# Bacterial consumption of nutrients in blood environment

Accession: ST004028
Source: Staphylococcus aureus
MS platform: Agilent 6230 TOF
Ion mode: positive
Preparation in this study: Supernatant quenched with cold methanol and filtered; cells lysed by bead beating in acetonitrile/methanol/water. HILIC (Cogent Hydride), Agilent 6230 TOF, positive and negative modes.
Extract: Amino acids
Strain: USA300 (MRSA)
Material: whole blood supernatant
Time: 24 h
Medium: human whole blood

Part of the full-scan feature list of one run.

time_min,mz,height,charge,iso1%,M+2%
1.92,411.182,3.5e4,1,24,-
1.92,75.094,3.5e4,-,-,-
1.92,186.053,2.9e4,-,-,-
1.92,412.046,2.3e4,1,25,25
1.92,148.098,1.6e4,-,-,-
1.92,73.064,1.3e4,-,-,-
1.92,371.197,9.7e3,-,-,-
1.92,416.862,9.0e3,-,-,-
1.92,493.168,8.0e3,-,-,-
1.92,909.416,7.9e3,-,-,-
1.92,475.167,6.3e3,-,-,-
1.92,444.338,6.2e3,-,-,-
1.93,391.289,2.0e4,-,-,-
1.93,487.361,1.3e4,-,-,-
1.93,478.204,9.3e3,-,-,-
1.93,515.412,8.3e3,1,54,-
1.93,466.343,6.4e3,-,-,-
1.97,795.422,9.0e3,1,45,-
1.97,679.254,7.1e3,-,-,-
1.97,724.501,6.5e3,-,-,-
1.98,519.328,3.0e4,-,-,-
1.98,199.097,2.5e4,-,-,-
1.98,412.037,1.6e4,1,22,-
1.98,537.529,1.6e4,-,-,-
1.98,427.198,1.5e4,-,-,-
1.98,460.320,1.1e4,-,-,-
1.98,497.275,1.1e4,-,-,-
1.98,220.015,7.5e3,-,-,-
1.98,524.371,7.4e3,-,-,-
1.98,411.046,6.3e3,-,-,-
2.00,276.127,2.0e4,-,-,-
2.00,489.204,2.0e4,-,-,-
2.00,377.318,1.8e4,-,-,-
2.00,384.339,1.7e4,1,33,-
2.00,448.246,1.6e4,-,-,-
2.00,328.276,1.6e4,-,-,-
2.00,78.076,1.3e4,-,-,-
2.00,365.157,1.1e4,-,-,-
2.00,363.136,9.7e3,-,-,-
2.00,421.344,9.5e3,-,-,-
2.00,394.235,8.3e3,-,-,-
2.00,363.302,7.3e3,-,-,-
2.00,578.382,7.3e3,-,-,-
2.00,462.205,7.0e3,-,-,-
2.00,380.328,6.9e3,-,-,-
2.00,615.139,6.6e3,-,-,-
2.02,670.198,1.4e4,1,46,68
2.02,558.073,7.5e3,-,-,-
2.02,518.256,6.9e3,-,-,-
2.03,394.344,2.3e4,-,-,-
2.03,516.238,1.5e4,1,42,-
2.03,399.239,1.2e4,-,-,-
2.03,587.268,9.0e3,-,-,-
2.03,385.148,7.9e3,-,-,-
2.03,419.183,6.9e3,-,-,-
2.03,473.337,6.6e3,-,-,-
2.05,438.372,1.6e4,-,-,-
2.05,482.398,1.1e4,-,-,-
2.05,524.291,9.2e3,-,-,-
2.05,556.268,8.7e3,-,-,-
2.05,490.312,8.4e3,-,-,-
2.05,493.201,8.0e3,-,-,-
2.07,594.246,7.4e3,-,-,-
2.08,526.316,9.2e3,-,-,-
2.10,266.200,3.6e4,-,-,-
2.10,492.191,1.4e4,-,-,-
2.10,523.197,8.9e3,-,-,-
2.12,196.093,3.2e4,-,-,-
2.12,356.068,2.4e4,-,-,-
2.12,104.070,2.2e4,-,-,-
2.13,395.084,2.0e4,-,-,-
2.13,218.111,1.2e4,-,-,-
2.13,507.228,8.8e3,-,-,-
2.15,271.097,3.4e4,-,-,-
2.15,201.160,7.6e3,-,-,-
2.15,394.152,6.8e3,-,-,-
2.17,256.089,1.1e4,-,-,-
2.17,261.056,7.5e3,-,-,-
2.17,672.202,6.4e3,-,-,-
2.18,200.065,3.3e4,1,15,-
2.18,258.110,1.7e4,-,-,-
2.18,408.181,1.5e4,-,-,-
2.18,458.380,1.3e4,-,-,-
2.18,561.215,1.2e4,-,-,-
2.18,377.329,1.0e4,-,-,-
2.18,174.128,1.0e4,-,-,-
2.18,353.990,9.3e3,-,-,-
2.18,282.151,8.4e3,-,-,-
2.18,169.099,8.4e3,-,-,-
2.18,279.214,7.4e3,-,-,-
2.18,490.277,7.1e3,-,-,-
2.18,488.364,6.5e3,-,-,-
2.20,145.025,3.1e4,-,-,-
2.20,186.057,2.4e4,-,-,-
2.20,162.143,2.1e4,-,-,-
2.20,218.157,1.6e4,-,-,-
2.20,365.169,1.3e4,-,-,-
2.20,352.119,1.3e4,-,-,-
2.20,220.028,1.2e4,-,-,-
2.20,558.378,1.2e4,1,42,-
2.20,205.094,9.7e3,-,-,-
2.20,236.012,8.6e3,-,-,-
2.20,342.329,8.2e3,-,-,-
2.20,173.121,6.7e3,-,-,-
2.20,270.109,6.5e3,-,-,-
2.20,244.097,6.3e3,-,-,-
2.20,229.093,6.2e3,-,-,-
2.22,297.062,3.5e4,1,17,19
2.22,112.999,3.5e4,-,-,-
2.22,172.122,3.1e4,-,-,-
2.22,203.070,2.6e4,-,-,-
2.22,181.040,2.3e4,-,-,-
2.22,173.057,2.3e4,-,-,-
2.22,187.043,1.5e4,-,-,-
2.22,80.974,1.2e4,-,-,-
2.22,169.096,9.4e3,-,-,-
2.22,235.143,7.7e3,-,-,-
2.22,136.119,6.4e3,-,-,-
2.23,153.103,2.4e4,-,-,-
2.23,185.095,1.8e4,-,-,-
2.23,135.105,1.4e4,-,-,-
2.23,358.984,1.3e4,-,-,-
2.23,427.222,1.3e4,1,39,-
2.23,360.981,9.4e3,-,-,-
2.23,393.207,8.5e3,-,-,-
2.23,518.262,7.7e3,-,-,-
2.23,314.304,7.7e3,-,-,-
2.25,257.114,1.8e4,-,-,-
2.25,399.249,1.2e4,-,-,-
2.25,295.214,8.6e3,-,-,-
2.25,400.319,7.7e3,-,-,-
2.25,348.148,7.6e3,-,-,-
2.25,594.256,7.0e3,-,-,-
2.25,376.968,6.8e3,-,-,-
2.27,599.404,1.7e4,-,-,-
2.27,419.194,7.9e3,-,-,-
2.27,369.250,7.7e3,-,-,-
2.27,450.415,6.8e3,-,-,-
2.27,563.266,6.4e3,-,-,-
2.28,235.025,3.5e4,-,-,-
2.28,533.251,3.5e4,-,-,-
2.28,236.120,2.5e4,-,-,-
2.28,534.261,1.1e4,-,-,-
2.28,593.265,6.2e3,-,-,-
2.30,311.044,1.8e4,-,-,-
2.30,474.378,1.3e4,-,-,-
2.30,300.207,1.1e4,-,-,-
2.30,237.119,1.1e4,-,-,-
2.30,522.369,1.0e4,-,-,-
2.30,372.256,1.0e4,-,-,-
2.30,335.091,9.4e3,-,-,-
2.30,165.112,7.0e3,-,-,-
2.32,175.004,2.9e4,-,-,-
2.32,520.382,1.7e4,1,31,-
2.32,523.199,1.1e4,-,-,-
2.32,219.104,9.5e3,-,-,-
2.32,296.134,8.4e3,-,-,-
2.32,595.347,7.3e3,-,-,-
2.32,452.392,7.0e3,-,-,-
2.33,603.231,1.5e4,1,31,-
2.33,434.254,8.3e3,-,-,-
2.33,182.112,8.0e3,-,-,-
2.35,393.160,2.2e4,1,33,-
2.35,553.303,1.6e4,1,37,-
2.35,490.277,7.9e3,-,-,-
2.35,341.145,7.6e3,-,-,-
2.35,280.190,6.3e3,-,-,-
2.35,745.344,6.2e3,-,-,-
2.37,379.200,1.5e4,-,-,-
2.37,284.047,1.2e4,-,-,-
2.37,450.391,9.5e3,-,-,-
2.37,470.369,6.9e3,-,-,-
2.37,545.101,6.7e3,-,-,-
2.38,507.038,1.3e4,-,-,-
2.38,194.066,7.8e3,-,-,-
2.38,452.382,6.7e3,-,-,-
2.38,651.449,6.5e3,-,-,-
2.40,257.116,3.2e4,-,-,-
2.40,468.391,9.2e3,-,-,-
2.42,184.067,3.6e4,-,-,-
2.42,224.001,2.5e4,-,-,-
2.42,189.035,8.6e3,-,-,-
2.43,227.179,3.1e4,-,-,-
2.43,148.005,1.9e4,-,-,-
2.43,387.157,9.3e3,-,-,-
2.43,469.115,8.2e3,-,-,-
2.43,163.979,7.9e3,-,-,-
2.45,186.063,2.0e4,-,-,-
2.45,322.191,1.3e4,-,-,-
2.45,135.111,1.2e4,-,-,-
2.45,169.098,1.1e4,-,-,-
2.45,356.123,8.4e3,-,-,-
2.45,258.115,8.0e3,-,-,-
2.45,245.985,6.4e3,-,-,-
2.45,204.092,6.4e3,-,-,-
2.47,103.086,1.9e4,-,-,-
2.47,464.319,1.4e4,-,-,-
2.47,149.115,1.4e4,-,-,-
2.47,174.140,8.6e3,-,-,-
2.47,471.212,8.3e3,-,-,-
